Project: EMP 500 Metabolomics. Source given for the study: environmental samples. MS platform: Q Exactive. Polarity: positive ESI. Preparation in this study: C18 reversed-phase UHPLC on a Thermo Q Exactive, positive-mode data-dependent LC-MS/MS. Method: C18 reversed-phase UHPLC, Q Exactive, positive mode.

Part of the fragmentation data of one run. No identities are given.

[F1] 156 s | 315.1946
<mz_values>79.0543 81.0700 86.0965 91.0542 93.0698 104.1068 105.0699 109.0648 109.1011 119.0854 123.0805 129.0697 131.0852 143.0853 156.0771 157.0807 157.1007 158.0066 184.0732 187.1118 297.1835 315.1961</mz_values>
<intensity_values>0.567 0.593 0.532 0.477 0.510 0.834 0.462 0.677 0.401 0.399 0.398 0.509 0.499 0.396 0.650 0.448 0.422 0.430 0.581 0.386 0.550 1.000</intensity_values>

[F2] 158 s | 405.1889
<mz_values>67.0545 79.0543 81.0336 81.0700 84.0808 86.0964 91.0542 93.0699 95.0491 104.1068 105.0698 107.0490 109.0647 111.0803 117.0699 121.0647 131.0855 133.0650 135.0801 149.0957 161.0960 405.1877</mz_values>
<intensity_values>0.142 0.174 0.157 0.208 0.135 0.246 0.131 0.177 0.165 0.135 0.138 0.179 0.231 0.138 0.124 0.124 0.127 0.134 0.127 0.117 0.125 1.000</intensity_values>

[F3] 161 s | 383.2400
<mz_values>79.0544 81.0700 85.0285 91.0541 93.0698 95.0854 105.0697 107.0490 107.0854 109.0646 111.0440 117.0698 119.0855 121.0647 121.1010 129.0545 131.0855 133.0647 135.0804 151.1116 161.0958 315.1953</mz_values>
<intensity_values>0.666 0.923 0.541 0.689 0.789 0.770 0.739 0.765 0.577 0.672 0.579 0.672 0.699 0.716 0.542 0.827 0.689 0.601 0.654 1.000 0.804 0.603</intensity_values>

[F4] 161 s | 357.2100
<mz_values>67.0545 69.0702 79.0544 81.0699 86.0965 91.0542 93.0698 95.0491 104.1069 105.0698 107.0491 107.0855 109.0647 117.0699 119.0854 129.0696 131.0856 135.0439 135.0804 149.0959 339.1969 357.2084</mz_values>
<intensity_values>0.579 0.490 0.849 0.770 0.798 0.615 0.770 0.575 0.643 0.731 1.000 0.547 0.868 0.622 0.593 0.502 0.700 0.609 0.558 0.498 0.632 0.757</intensity_values>

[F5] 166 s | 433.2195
<mz_values>67.0546 70.0655 71.0495 79.0543 81.0336 81.0700 86.0965 91.0541 93.0697 95.0491 95.0854 104.1069 107.0491 109.0648 119.0855 121.0648 137.0598 184.0733 206.1180 223.0945 415.2115 433.2213</mz_values>
<intensity_values>0.034 0.035 0.036 0.044 0.036 0.056 0.046 0.033 0.037 0.032 0.030 0.036 0.031 0.055 0.029 0.027 0.064 0.035 0.031 0.050 0.043 1.000</intensity_values>

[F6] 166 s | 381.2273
<mz_values>67.0545 71.0494 79.0543 81.0336 81.0700 91.0541 93.0699 95.0492 101.0596 104.1069 105.0700 107.0491 109.0648 111.0441 119.0856 121.0648 129.0546 131.0855 137.0598 149.0598 161.0961 165.1274</mz_values>
<intensity_values>0.442 0.421 0.581 0.423 0.714 0.484 0.665 0.550 0.440 0.431 0.593 0.788 0.850 0.450 0.496 1.000 0.417 0.434 0.644 0.551 0.457 0.601</intensity_values>

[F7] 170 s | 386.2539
<mz_values>67.0545 79.0543 81.0700 91.0541 93.0698 95.0491 95.0855 104.1069 105.0698 107.0490 107.0854 109.0647 109.1011 117.0697 119.0854 121.0646 131.0854 135.0802 145.1011 147.0803 315.1948 333.2055</mz_values>
<intensity_values>0.653 0.695 1.000 0.797 0.959 0.664 0.849 0.623 0.672 0.591 0.637 0.987 0.731 0.524 0.716 0.639 0.632 0.490 0.485 0.564 0.489 0.567</intensity_values>

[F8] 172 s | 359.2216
<mz_values>67.0545 69.0701 79.0543 81.0699 91.0541 93.0698 95.0854 104.1069 105.0698 107.0490 107.0854 109.0648 117.0697 119.0854 129.0698 131.0854 143.0855 145.1011 157.1012 323.2003 341.2106 359.2226</mz_values>
<intensity_values>0.527 0.467 0.713 1.000 0.755 0.832 0.659 0.482 0.706 0.501 0.516 0.859 0.644 0.716 0.596 0.833 0.654 0.604 0.494 0.490 0.749 0.736</intensity_values>

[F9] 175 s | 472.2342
<mz_values>67.0545 79.0544 81.0336 81.0700 86.0965 91.0541 93.0698 95.0491 95.0855 105.0699 107.0491 107.0855 109.0648 110.0714 118.0862 131.0855 137.0457 137.0596 149.0961 151.1117 156.0767 177.1272</mz_values>
<intensity_values>0.463 0.696 0.588 0.850 0.625 0.539 0.599 0.536 0.504 0.687 0.655 0.478 0.937 0.616 0.713 0.580 1.000 0.473 0.645 0.548 0.574 0.527</intensity_values>

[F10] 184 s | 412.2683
<mz_values>67.0545 69.0701 79.0543 81.0336 81.0700 91.0542 93.0698 95.0490 95.0854 97.0647 105.0698 107.0490 107.0854 109.0647 109.1011 117.0697 119.0854 129.0697 131.0854 133.1010 143.0855 145.1011</mz_values>
<intensity_values>0.613 0.625 0.907 0.520 0.949 0.941 0.944 0.485 0.579 0.550 0.821 0.501 0.593 1.000 0.927 0.816 0.909 0.558 0.816 0.468 0.517 0.631</intensity_values>

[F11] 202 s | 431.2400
<mz_values>67.0545 69.0701 71.0494 79.0544 81.0335 81.0700 91.0541 93.0699 95.0491 95.0855 101.0597 105.0699 107.0491 107.0855 109.0648 119.0854 121.0648 123.1168 129.0546 131.0856 137.0596 273.1457</mz_values>
<intensity_values>0.658 0.554 0.451 0.885 0.595 0.952 0.699 1.000 0.577 0.766 0.480 0.645 0.492 0.441 0.582 0.558 0.506 0.554 0.515 0.528 0.544 0.510</intensity_values>

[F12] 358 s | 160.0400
<mz_values>72.0810 116.0470 117.0504 118.0857 160.0369</mz_values>
<intensity_values>0.047 1.000 0.036 0.013 0.111</intensity_values>

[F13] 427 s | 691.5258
<mz_values>57.0703 69.0701 81.0700 95.0855 105.0700 107.0853 109.1012 117.0701 122.1511 131.0856 135.9640 157.8655 280.7426 349.1939 691.5284</mz_values>
<intensity_values>0.041 0.043 0.061 0.156 0.072 0.040 0.045 0.065 0.046 0.055 0.041 0.040 0.040 0.041 1.000</intensity_values>

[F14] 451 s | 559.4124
<mz_values>65.9344 95.0856 191.0677 407.9214 559.4186</mz_values>
<intensity_values>0.028 0.034 1.000 0.032 0.364</intensity_values>

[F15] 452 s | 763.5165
<mz_values>59.0608 60.0448 101.0709 102.0740</mz_values>
<intensity_values>0.389 0.104 1.000 0.014</intensity_values>

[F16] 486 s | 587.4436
<mz_values>219.0992 220.1037 502.9517 587.4415</mz_values>
<intensity_values>1.000 0.047 0.047 0.364</intensity_values>
